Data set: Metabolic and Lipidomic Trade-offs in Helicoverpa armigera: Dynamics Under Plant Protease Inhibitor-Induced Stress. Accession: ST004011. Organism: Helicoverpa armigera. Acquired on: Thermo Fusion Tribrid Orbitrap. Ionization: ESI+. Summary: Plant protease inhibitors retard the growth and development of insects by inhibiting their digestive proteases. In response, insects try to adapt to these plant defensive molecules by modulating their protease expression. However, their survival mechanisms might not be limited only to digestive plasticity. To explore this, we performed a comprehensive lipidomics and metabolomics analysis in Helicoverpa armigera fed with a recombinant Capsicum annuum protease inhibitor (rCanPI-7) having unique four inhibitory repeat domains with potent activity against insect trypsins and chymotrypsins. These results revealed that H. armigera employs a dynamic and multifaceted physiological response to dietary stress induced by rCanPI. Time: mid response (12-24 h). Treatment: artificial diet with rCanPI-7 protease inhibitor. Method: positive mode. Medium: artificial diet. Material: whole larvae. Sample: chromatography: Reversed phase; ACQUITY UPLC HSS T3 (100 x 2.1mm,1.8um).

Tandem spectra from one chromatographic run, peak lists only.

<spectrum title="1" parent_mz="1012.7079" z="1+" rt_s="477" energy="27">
<mz>227.1991</mz>
<intensity>100.0</intensity>
</spectrum>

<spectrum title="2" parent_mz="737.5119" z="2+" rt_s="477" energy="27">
<mz>89.0593 133.0852 173.5010 177.1111 227.1991 228.2025 255.2302 256.2336 294.8761 737.5138</mz>
<intensity>17.0 17.8 16.1 5.6 100.0 27.8 89.1 33.2 18.2 18.0</intensity>
</spectrum>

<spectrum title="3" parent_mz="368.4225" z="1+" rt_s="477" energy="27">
<mz>173.5008 368.4226</mz>
<intensity>3.0 100.0</intensity>
</spectrum>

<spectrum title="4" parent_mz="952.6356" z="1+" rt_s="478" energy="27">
<mz>203.1053 259.1675 260.1709 261.1743</mz>
<intensity>6.7 100.0 76.9 17.9</intensity>
</spectrum>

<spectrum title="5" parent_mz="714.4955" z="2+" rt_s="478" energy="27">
<mz>89.0593 133.0852 173.4947 173.5042 177.1106 227.1991 228.2025 255.2301 256.2335 287.1468</mz>
<intensity>14.3 17.6 4.8 8.8 4.8 99.2 5.7 100.0 7.4 5.0</intensity>
</spectrum>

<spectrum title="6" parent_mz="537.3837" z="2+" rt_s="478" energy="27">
<mz>199.1680 227.1991 228.2024 255.2303</mz>
<intensity>6.7 100.0 5.2 7.1</intensity>
</spectrum>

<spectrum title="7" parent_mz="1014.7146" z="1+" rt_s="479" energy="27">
<mz>227.1991 228.2024 229.2052</mz>
<intensity>100.0 49.2 10.1</intensity>
</spectrum>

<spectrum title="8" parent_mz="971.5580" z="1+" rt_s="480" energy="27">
<mz>108.0770 124.0161 212.7857 266.0898 372.1302 407.1948 407.2309 407.2609 439.9729 971.5625</mz>
<intensity>5.2 5.6 6.6 6.1 5.7 7.2 8.7 7.6 6.4 100.0</intensity>
</spectrum>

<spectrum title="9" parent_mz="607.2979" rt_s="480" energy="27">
<mz>142.9377 164.9194</mz>
<intensity>13.6 100.0</intensity>
</spectrum>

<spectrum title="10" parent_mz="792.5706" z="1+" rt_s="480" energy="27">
<mz>184.0722 792.5692</mz>
<intensity>100.0 4.2</intensity>
</spectrum>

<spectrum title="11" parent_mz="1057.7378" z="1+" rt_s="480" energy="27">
<mz>171.1369 199.1681 227.1990 228.2024 255.2303 283.2616</mz>
<intensity>4.7 8.7 100.0 34.0 7.1 4.5</intensity>
</spectrum>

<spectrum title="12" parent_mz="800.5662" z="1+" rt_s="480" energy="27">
<mz>184.0722 185.0757 186.0764</mz>
<intensity>100.0 22.5 8.5</intensity>
</spectrum>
